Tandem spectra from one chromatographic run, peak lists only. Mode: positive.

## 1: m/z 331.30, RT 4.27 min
131.9656  4
171.1689  2
174.1352  23
184.2268  5
245.2405  2
274.1782  3
275.2946  2
301.1321  53
315.2211  12
316.2997  100

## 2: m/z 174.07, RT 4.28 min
57.0017  2
118.0310  13
132.0863  100
143.9884  2
145.0493  5
145.9993  2
157.1015  2
158.0161  1
159.1435  13

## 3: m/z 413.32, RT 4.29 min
189.0915  13
257.2684  13
301.2266  100
302.2961  17
381.2973  54
382.2362  26
384.3410  16
394.3420  11
395.3359  28
397.2428  15

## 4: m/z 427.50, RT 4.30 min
341.3363  36
342.2704  28
367.2152  21
371.2647  24
391.0749  21
394.2802  29
395.3325  35
408.3080  32
409.3004  100
410.4222  43

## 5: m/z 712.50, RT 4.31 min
221.1416  17
265.2305  12
273.1309  12
309.2613  10
327.2698  16
371.2081  16
415.2880  100
555.2362  89
556.2519  11
695.2369  20

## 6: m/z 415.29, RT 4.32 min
133.0102  91
177.1457  100
195.2303  10
221.0976  53
222.1822  18
265.1036  14
309.2355  9
327.2682  35
371.3274  56
397.2038  8

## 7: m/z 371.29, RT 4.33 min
198.1875  15
199.0476  3
214.0838  3
315.3438  1
341.2265  8
342.2275  2
343.3415  2
355.2847  16
356.2827  100
357.3651  21

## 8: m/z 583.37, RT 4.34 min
209.1013  9
221.1197  15
283.2673  13
349.2405  11
411.3871  10
491.3593  32
547.4102  30
564.2217  9
565.4183  100
566.4627  10

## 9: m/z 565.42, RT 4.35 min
285.3069  11
287.2512  12
321.0580  12
353.3864  12
361.3186  26
433.6512  12
453.2658  11
467.5220  16
509.5520  26
547.4868  100

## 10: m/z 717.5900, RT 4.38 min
371.2767  19
387.2791  43
445.4070  11
489.3917  17
533.4333  17
544.4174  100
545.4439  11
577.4655  42
578.5012  12
699.3987  8

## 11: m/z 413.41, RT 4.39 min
189.0481  12
301.1549  100
302.1143  12
381.2591  44
382.1403  13
395.1314  16
396.3418  11
397.2268  18
398.1673  11
413.4145  9

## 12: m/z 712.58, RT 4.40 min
221.0721  27
265.1519  19
273.0841  18
327.2165  14
371.3121  20
415.2403  92
416.2512  13
555.2915  100
556.3710  21
695.2798  25

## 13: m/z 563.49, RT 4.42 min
389.4069  43
447.3684  67
503.3973  98
504.3480  36
505.4172  100
506.4418  39
531.3183  88
532.3902  29
544.4277  78
545.4628  72

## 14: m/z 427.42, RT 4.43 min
185.0441  33
297.1039  32
341.2137  57
369.2608  29
381.3935  27
395.2521  46
396.3560  24
408.2199  28
409.3408  100
410.3730  69

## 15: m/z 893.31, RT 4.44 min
555.2889  30
556.2892  3
581.3698  3
582.5318  4
583.3086  30
613.2448  20
614.3159  37
615.2766  100
616.2686  3
833.3519  5

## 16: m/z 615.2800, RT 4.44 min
481.2251  27
482.2855  3
539.2717  1
541.2296  3
554.1481  16
555.2587  96
556.3833  2
582.4517  22
583.2769  100
584.2256  4

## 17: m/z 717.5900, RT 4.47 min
371.3947  23
387.3557  47
401.2927  10
445.3571  14
489.3967  22
533.4427  26
544.3702  100
577.4216  82
578.6246  20
699.3832  10

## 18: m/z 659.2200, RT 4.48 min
501.1781  19
563.4067  26
567.3369  16
581.3538  60
598.5302  14
599.3908  16
623.4475  26
640.6880  36
641.4336  100
657.6158  47

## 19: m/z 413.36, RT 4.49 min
171.0557  13
189.0623  13
301.1572  100
302.1679  18
369.3195  13
380.3673  9
381.3232  33
384.3808  9
395.0839  36
397.3336  15

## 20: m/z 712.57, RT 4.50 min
221.1141  16
265.1083  15
273.1317  15
327.3254  16
371.2950  12
415.2601  95
416.3693  14
555.3019  100
556.3745  17
695.2028  23

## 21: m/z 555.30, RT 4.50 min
177.0575  10
221.1272  11
223.1226  4
265.0258  13
309.2314  5
327.2999  11
371.2089  7
397.3514  3
415.3152  100
467.2071  6

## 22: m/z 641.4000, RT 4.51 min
355.2869  34
383.3802  12
393.3986  10
411.2741  25
471.3124  23
549.3002  25
563.3699  29
580.8765  13
581.5035  100
623.4426  43

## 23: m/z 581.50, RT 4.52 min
263.2449  24
327.3293  23
339.2378  16
355.2994  48
383.3110  47
393.3378  29
409.2844  34
411.3377  100
545.4138  17
563.3743  87

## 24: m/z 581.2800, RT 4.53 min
263.2440  17
283.2087  21
329.2449  22
355.3262  60
383.2586  23
393.3308  21
411.2319  63
423.2792  25
545.3833  13
563.3110  100

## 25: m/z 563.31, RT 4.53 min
273.1325  28
337.1247  31
381.4274  39
393.2793  35
411.2155  27
425.4148  37
489.3669  26
506.4639  28
507.5441  53
545.4503  100

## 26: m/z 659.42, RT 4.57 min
355.2735  9
411.3076  8
563.3566  18
567.4116  16
581.3419  58
598.3947  8
599.4982  8
623.3247  17
640.7224  10
641.3359  100

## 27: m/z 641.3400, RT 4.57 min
355.2147  14
379.2136  9
411.3218  10
433.3512  10
471.2894  13
507.3951  11
549.2708  12
563.4171  28
581.4516  100
623.3959  74

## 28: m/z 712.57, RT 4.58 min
221.1024  16
265.1276  11
273.0873  11
309.1713  8
371.1956  12
415.2213  92
416.3027  15
555.3304  100
556.3735  10
695.3682  17

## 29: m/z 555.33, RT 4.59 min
177.1918  13
221.0281  25
273.0107  9
309.1371  7
327.2245  17
371.3715  7
415.2282  100
467.2961  7
511.4028  4
537.1777  6

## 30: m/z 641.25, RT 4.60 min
263.1877  12
355.2781  22
383.3223  12
393.2066  8
411.2723  28
471.2010  19
549.4327  22
563.3924  24
581.4048  100
623.4657  41

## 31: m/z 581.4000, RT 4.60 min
221.1783  24
285.2025  22
327.1666  23
329.3456  22
355.2977  100
383.2385  78
411.2852  98
427.4443  21
525.3538  24
563.4678  95

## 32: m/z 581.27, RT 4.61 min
263.2926  26
329.2661  17
355.2663  73
383.2705  29
393.2754  22
411.2563  94
425.2034  19
489.1703  26
525.4568  17
563.3985  100

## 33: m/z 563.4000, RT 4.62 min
353.3659  24
355.3425  30
377.3986  17
383.3159  30
393.3873  34
407.4062  27
425.3442  20
505.3040  23
507.3670  61
545.4850  100

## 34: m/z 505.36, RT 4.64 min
174.0521  90
175.1257  11
198.1425  7
331.2693  100
332.2659  21
389.3423  3
445.2883  4
447.3024  7
448.4163  3
487.1985  3

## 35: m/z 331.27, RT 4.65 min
158.0948  2
171.0583  2
174.1777  10
198.2206  5
274.2363  2
301.2518  12
302.1708  2
315.3488  5
316.2523  100
317.2599  19

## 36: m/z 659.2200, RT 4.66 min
355.3177  8
411.2072  7
489.3311  6
563.3948  16
567.4356  17
581.3801  51
598.4449  7
599.5342  8
623.4888  16
641.3021  100

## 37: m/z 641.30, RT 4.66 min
355.2763  15
377.3218  17
411.3939  15
429.3392  10
433.3685  10
471.3703  9
549.4554  13
563.4651  47
581.4691  100
623.4741  88

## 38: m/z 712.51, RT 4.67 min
221.1486  17
265.1186  10
273.0645  15
309.2005  14
327.2555  12
371.2639  20
415.2729  100
555.3163  85
556.4328  20
695.2619  14

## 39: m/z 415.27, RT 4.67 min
133.0517  100
175.2072  8
177.0901  56
221.1814  18
265.1414  21
283.0768  16
309.2167  34
327.2024  35
371.2301  32
397.1818  11

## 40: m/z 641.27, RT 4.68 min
263.1793  13
355.3438  26
383.3491  13
393.3076  11
411.3611  29
471.1984  20
549.3640  22
563.4197  31
581.3699  100
623.3345  48

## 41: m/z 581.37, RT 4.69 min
249.1895  15
329.3266  18
355.3352  74
383.2609  58
393.3677  17
411.3190  80
425.4438  15
427.2994  16
525.3539  23
563.4005  100

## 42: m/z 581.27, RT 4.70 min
251.1481  23
263.2059  29
355.3040  95
383.2476  45
393.3391  26
411.2424  82
425.3132  24
489.2966  27
525.4471  29
563.3575  100

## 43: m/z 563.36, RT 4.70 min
299.1836  41
355.3049  74
383.2680  38
393.2606  79
395.3352  86
411.2786  48
505.2572  51
507.3476  100
521.5607  40
545.4000  93

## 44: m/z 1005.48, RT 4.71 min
518.3530  41
544.6915  42
620.3654  40
675.2694  45
727.6262  52
729.6873  100
768.4166  47
986.2031  54
987.2432  55
987.8469  64

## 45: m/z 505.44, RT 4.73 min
174.0870  70
175.0891  8
198.1150  8
331.2497  100
332.2516  24
371.3153  5
389.3433  3
445.4037  4
447.3577  10
448.4033  5

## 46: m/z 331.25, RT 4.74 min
171.1599  2
174.1719  6
184.1123  1
198.2054  8
275.1069  2
301.2768  12
315.2075  7
316.2300  100
317.2892  23

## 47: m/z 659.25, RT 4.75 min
355.2279  8
411.3152  6
563.3689  13
567.3477  17
580.8351  7
581.5180  45
598.6146  9
599.5276  6
623.4244  13
641.3305  100

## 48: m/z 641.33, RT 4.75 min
275.2040  11
321.2679  8
377.3406  13
393.3571  7
507.2629  13
525.2236  9
549.3069  14
563.3635  39
581.4287  100
623.4117  87

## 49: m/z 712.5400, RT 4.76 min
221.1674  18
264.9761  13
273.0312  17
327.1982  18
371.2332  16
415.2586  97
416.2703  11
555.2346  100
556.3382  14
695.1832  18

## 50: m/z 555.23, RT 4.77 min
176.9534  10
221.0829  13
265.1912  8
309.1353  7
327.2416  11
371.1060  13
397.2182  4
415.3172  100
511.1335  5
536.9891  4

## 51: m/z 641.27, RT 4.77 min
263.1832  11
355.2933  26
383.2831  12
393.2681  9
411.3029  25
471.2504  20
549.3365  23
563.3703  23
581.4213  100
623.3369  42

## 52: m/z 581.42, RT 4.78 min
263.1918  12
277.2159  17
355.3065  51
383.3271  29
385.4084  18
393.3387  19
411.3632  100
425.3461  12
525.2657  19
563.4639  82

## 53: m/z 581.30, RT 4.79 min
251.1501  17
263.2251  27
329.2528  18
355.3056  68
383.3557  23
393.2834  16
411.2759  68
425.3763  18
489.2312  22
563.3734  100

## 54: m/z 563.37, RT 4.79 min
233.2121  19
261.1119  19
383.3370  21
393.3872  42
407.3337  29
408.2889  17
409.3482  18
411.3773  21
507.4506  74
545.4431  100

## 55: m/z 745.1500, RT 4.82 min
561.4478  13
579.3947  64
597.4272  22
621.3962  19
639.4515  64
653.3581  23
657.3768  20
667.3637  22
709.4525  29
727.3492  100

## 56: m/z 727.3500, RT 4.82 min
317.3117  19
409.1918  14
561.2601  17
579.4756  36
621.5045  30
635.5090  19
639.4850  100
657.4787  15
667.5047  36
709.4562  92

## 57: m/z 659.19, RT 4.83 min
355.2776  9
411.2809  10
563.5150  16
567.3370  19
581.4864  56
598.5242  10
599.5031  7
623.3664  16
640.6992  13
641.4726  100

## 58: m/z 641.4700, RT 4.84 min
275.2629  15
355.2915  17
377.2681  17
471.3957  22
507.4351  16
549.3959  11
563.5298  42
580.6193  30
581.5303  100
623.3652  86

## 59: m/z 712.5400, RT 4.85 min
221.0725  21
265.1631  19
272.9824  14
309.0613  15
371.1967  26
415.2625  96
416.3186  16
555.2449  100
556.3447  13
695.3889  17

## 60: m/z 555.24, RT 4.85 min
177.1033  20
219.0063  7
221.2103  5
265.1270  22
273.1320  13
309.0518  5
327.1669  11
405.0328  13
415.3766  100
511.3599  19

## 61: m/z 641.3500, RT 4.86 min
355.2459  31
383.3788  13
393.3517  11
395.1268  9
411.2675  27
471.1765  17
549.4067  20
563.4894  22
581.4183  100
623.2549  48

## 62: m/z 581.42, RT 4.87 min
223.2232  16
277.1118  26
284.9452  16
329.3370  17
355.2315  79
383.3693  56
409.2552  22
411.1672  100
562.8231  41
563.4909  61

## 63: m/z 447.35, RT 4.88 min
149.0396  67
273.2499  16
277.1815  29
278.1775  19
279.0624  12
331.3806  25
387.3482  50
388.3170  14
389.3219  100
390.2969  19

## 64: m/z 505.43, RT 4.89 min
174.1199  78
175.1690  9
198.1864  6
331.2409  100
332.2296  25
371.4363  4
445.3094  4
447.3618  9
448.3367  5
505.4316  15

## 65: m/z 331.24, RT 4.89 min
157.8681  1
174.1384  8
198.1650  5
301.2249  11
302.1895  4
315.1713  2
316.2013  100
317.2855  21

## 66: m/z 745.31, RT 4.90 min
561.4944  21
579.4161  80
597.4526  21
621.4323  19
639.3864  69
653.3859  37
657.5413  20
667.4078  25
709.4678  35
727.3541  100

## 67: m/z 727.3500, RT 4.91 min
427.4174  16
543.5945  12
561.3857  20
579.5130  53
621.5280  24
635.4880  28
639.3047  67
657.4847  22
667.5032  34
709.3917  100

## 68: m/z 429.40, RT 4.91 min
199.1482  2
227.0849  12
261.0837  100
262.1942  11
341.0832  7
343.3731  2
369.1092  2
371.2755  19
372.3239  8
411.3288  6

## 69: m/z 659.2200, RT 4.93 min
411.3349  9
563.5138  18
567.3105  17
580.5402  14
581.4731  56
597.4427  16
598.4593  19
623.4380  19
640.5787  28
641.4042  100

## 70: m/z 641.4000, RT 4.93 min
221.2172  15
377.3990  14
441.2365  9
488.5949  9
507.5281  14
563.2748  23
580.4179  24
581.4530  100
622.3860  13
623.4713  84

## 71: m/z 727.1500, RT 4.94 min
353.3318  8
561.4873  17
579.3907  63
597.4379  9
621.4215  22
635.3068  16
639.3359  100
657.3661  31
667.4178  35
709.4164  79

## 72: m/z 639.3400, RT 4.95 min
213.1205  6
375.4207  9
401.1920  5
431.2505  11
439.3861  7
469.1675  7
523.3578  5
561.4902  7
579.4966  100
621.4620  43

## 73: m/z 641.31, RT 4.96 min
355.2649  30
383.1981  13
411.2609  20
471.3676  17
549.4472  14
563.4995  25
580.3382  49
581.4990  100
622.4170  17
623.4370  47

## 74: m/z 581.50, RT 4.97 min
313.2504  22
355.3975  32
383.2652  21
411.3177  69
424.4440  20
425.2249  20
435.4901  23
496.8775  17
562.3225  44
563.4863  100

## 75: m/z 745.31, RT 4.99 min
561.3426  22
579.4157  79
597.4763  25
621.4970  21
639.3655  64
653.3294  33
657.5024  21
667.3735  23
709.4495  33
727.4063  100

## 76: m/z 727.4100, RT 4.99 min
371.4000  9
523.4730  10
561.4706  36
579.3021  36
621.4822  34
635.5146  33
639.4686  82
657.5445  18
667.2139  22
709.4781  100

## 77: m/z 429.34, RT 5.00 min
227.1685  35
261.1553  89
262.1695  10
340.6771  7
370.4130  5
371.2763  100
372.2754  28
410.4039  4
411.2063  5
412.6649  3

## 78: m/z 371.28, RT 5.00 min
198.1576  15
199.2370  4
214.2003  7
314.2100  3
315.0304  6
341.2679  34
342.2058  10
355.4335  28
356.3208  100
357.3382  24

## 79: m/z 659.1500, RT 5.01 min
579.4171  22
580.4173  33
581.4313  33
597.4634  100
598.4619  62
599.4812  25
623.3753  16
639.4291  93
640.4291  71
641.3726  70

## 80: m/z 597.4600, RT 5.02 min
371.2904  34
427.3174  32
428.4252  23
443.5094  20
459.2361  16
503.0578  18
540.8468  16
561.4095  16
579.4819  100
580.4579  20

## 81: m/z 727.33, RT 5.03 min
501.3494  8
561.3046  20
579.4492  65
597.4971  8
621.4692  20
635.4244  9
639.4069  100
657.4662  34
667.4513  21
709.4047  66

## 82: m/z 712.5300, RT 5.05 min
221.1488  17
265.1986  23
273.0510  25
309.1692  18
327.2605  18
371.1757  21
415.2318  92
555.2556  100
556.3656  13
695.4467  17

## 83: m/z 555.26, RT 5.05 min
176.9546  7
221.0603  7
265.1450  12
273.0779  9
283.1935  4
309.1666  9
327.2597  8
371.2430  17
415.3066  100
467.2826  8

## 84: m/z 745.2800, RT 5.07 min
561.4765  20
579.4543  75
597.3780  22
621.3746  16
639.4189  57
653.3259  33
657.4017  23
667.3370  23
709.3860  30
727.3318  100

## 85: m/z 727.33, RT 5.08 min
505.4448  16
523.2837  16
543.4023  20
561.5082  47
579.5140  34
621.4142  38
635.3843  27
639.4241  91
667.5281  28
709.4707  100

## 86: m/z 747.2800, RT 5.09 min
579.3900  30
580.4079  71
639.4163  37
640.4203  59
653.3111  23
654.3851  36
668.3312  28
710.5401  27
727.4462  85
728.4425  100

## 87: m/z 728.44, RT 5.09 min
579.3436  25
580.5621  40
635.4479  36
636.5857  21
639.3925  53
640.3494  64
649.6362  18
667.5045  22
709.5047  100
710.4081  64

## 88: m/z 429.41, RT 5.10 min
198.1009  3
227.0322  22
261.1490  24
262.1870  3
341.1397  4
369.3252  2
371.2378  100
372.2515  31
373.3124  1
413.0203  2

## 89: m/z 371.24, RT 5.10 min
172.0680  2
198.0614  13
199.1569  3
214.1652  6
315.2910  2
341.3008  18
342.3627  6
355.1738  12
356.2430  100
357.3264  20

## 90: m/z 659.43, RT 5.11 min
489.3903  12
563.4841  17
567.4735  19
580.5861  35
581.4470  41
598.4399  59
599.4942  17
623.4323  18
640.3815  66
641.4450  100

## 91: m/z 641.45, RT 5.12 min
405.2229  14
432.3735  14
488.2775  16
562.7769  15
563.5292  32
580.4985  100
581.4574  67
585.3370  18
622.3964  34
623.3567  92

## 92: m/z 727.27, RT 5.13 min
353.3596  8
431.3582  8
501.3673  10
561.4526  16
579.3938  61
621.3917  26
639.4019  100
657.3600  25
667.4754  28
709.4178  63

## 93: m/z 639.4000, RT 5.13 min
353.3121  10
375.3059  12
427.2647  10
457.2558  7
469.4186  6
523.4293  7
561.0981  7
579.4042  100
581.5207  10
621.4329  34

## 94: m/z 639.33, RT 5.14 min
353.2636  6
409.3665  9
413.3078  5
431.3729  5
469.3733  7
483.3511  5
561.3283  14
579.4188  100
580.5084  10
621.4240  36

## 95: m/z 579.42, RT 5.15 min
289.2498  15
339.2902  15
353.3243  37
381.3256  13
383.3562  21
409.4269  48
441.1866  17
523.4017  27
543.5284  21
561.4519  100

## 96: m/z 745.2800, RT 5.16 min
561.3525  25
579.4330  85
597.5115  25
621.4893  21
639.3514  64
653.3259  43
657.3707  22
667.3318  29
709.4573  31
727.3392  100

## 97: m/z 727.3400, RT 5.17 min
301.2668  12
523.4402  17
561.3217  21
579.4896  53
621.5202  29
635.4437  16
639.4919  61
649.4029  10
667.5051  25
709.5494  100

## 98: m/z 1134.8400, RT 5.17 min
745.2482  100
749.2200  33
822.8075  31
826.6577  33
855.3613  40
897.5671  35
928.1439  49
940.4601  42
1056.7458  30
1089.9473  34

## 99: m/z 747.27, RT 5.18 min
579.4044  40
580.4094  52
639.3786  38
640.3948  51
653.3289  27
654.3290  28
668.3661  23
710.3945  31
727.3878  100
728.3979  82

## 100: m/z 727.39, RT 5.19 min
561.3195  28
579.4479  34
580.5054  12
621.3790  18
635.5065  26
639.4616  59
640.4847  13
667.4424  22
709.4262  100
710.5266  38

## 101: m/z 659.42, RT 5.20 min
355.3453  11
563.4019  15
567.4156  16
580.4984  37
581.4314  42
598.4515  56
599.4553  18
623.4459  13
640.3858  66
641.4623  100

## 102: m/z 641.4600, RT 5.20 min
377.3137  23
411.2372  29
432.0583  27
562.3922  29
563.4641  57
579.7396  25
580.4865  88
581.5139  100
622.5253  40
623.4424  83

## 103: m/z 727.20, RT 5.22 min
409.3134  8
501.2834  8
561.3607  20
579.4568  70
621.4076  26
635.4376  13
639.4626  100
657.3182  33
667.3865  32
709.3768  74

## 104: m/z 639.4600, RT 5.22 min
197.1766  8
353.2583  7
375.3589  8
427.4250  7
431.3537  11
561.3461  8
579.4925  100
581.4759  12
583.4214  10
621.4671  37

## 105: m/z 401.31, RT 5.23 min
261.1887  97
262.1099  35
271.1633  32
340.6630  36
341.4108  100
343.3105  72
344.2806  36
358.3265  34
371.2813  30
383.2017  84

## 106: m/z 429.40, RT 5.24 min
198.1442  3
227.1429  17
261.1613  16
262.2446  2
341.0284  4
371.2983  100
372.2802  29
411.2346  1
413.1793  3

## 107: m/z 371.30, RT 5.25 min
171.0271  2
198.1408  16
199.0958  4
214.0415  7
315.2342  1
341.1966  15
342.3568  3
355.2952  16
356.2659  100
357.3334  30

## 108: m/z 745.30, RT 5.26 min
561.4549  22
579.4780  79
597.4238  23
621.4071  16
639.3243  67
653.2923  33
657.3432  27
667.4968  28
709.5200  36
727.3741  100

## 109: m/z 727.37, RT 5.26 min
301.1959  12
487.3047  11
561.4139  31
579.5141  45
621.4846  16
635.4778  18
639.5115  50
649.3958  13
667.5098  32
709.5307  100

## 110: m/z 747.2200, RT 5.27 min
579.3934  40
580.4711  40
639.3760  37
640.3692  37
653.3672  31
668.3174  16
709.4515  27
710.4319  15
727.3986  100
728.4185  64

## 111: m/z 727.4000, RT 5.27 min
505.2425  18
523.4002  15
561.3834  23
579.3950  44
621.4753  23
635.4685  36
639.4460  83
640.4439  24
709.4413  100
710.4562  31

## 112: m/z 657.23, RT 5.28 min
371.3451  11
427.3080  11
431.2654  16
487.3547  16
579.3962  41
597.4289  88
598.4537  13
621.4667  13
638.3176  11
639.3586  100

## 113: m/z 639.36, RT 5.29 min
301.2024  14
312.3535  10
313.1412  13
371.2806  14
427.1502  10
431.2002  21
547.5645  9
561.7099  11
579.3984  100
621.4819  95

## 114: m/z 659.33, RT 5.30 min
411.2928  10
563.4318  13
567.4703  17
580.3933  28
581.4030  46
598.4722  50
599.4948  15
623.3771  19
640.4226  79
641.4315  100

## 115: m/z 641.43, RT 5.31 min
289.0877  10
373.2712  12
385.3542  11
489.5644  10
507.2789  9
563.3412  22
580.4196  88
581.5145  100
622.4973  51
623.4996  89

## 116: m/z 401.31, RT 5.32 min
186.1361  35
187.0567  76
198.1517  35
260.8898  87
271.3361  36
341.0996  100
343.3355  78
369.2655  53
382.3526  42
383.2826  86

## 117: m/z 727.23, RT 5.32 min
501.3489  10
561.4813  16
579.3820  69
597.4048  8
621.4739  23
635.3138  10
639.4257  100
657.4186  29
667.3969  28
709.3834  71

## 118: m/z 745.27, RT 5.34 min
561.4128  21
579.4446  72
597.4262  21
621.4174  18
639.3924  57
653.2642  30
657.4371  18
667.4621  23
709.3830  27
727.3895  100

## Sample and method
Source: Pelagomonas sp.
MS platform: LTQ XL
Preparation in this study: Total lipid extracts of phytoplankton cultures analysed by LC-MS on an LTQ XL in positive ion mode.
Run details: medium: iron-free medium; strain: CCMP1756; extract: total lipid extract; method: LTQ XL, positive mode
Title: Eukaryotic marine phytoplankton cultures total lipid extracts positive mode
Keywords: intact polar lipids, eukaryotic marine phytoplankton, phytoplankton cultures, lipids
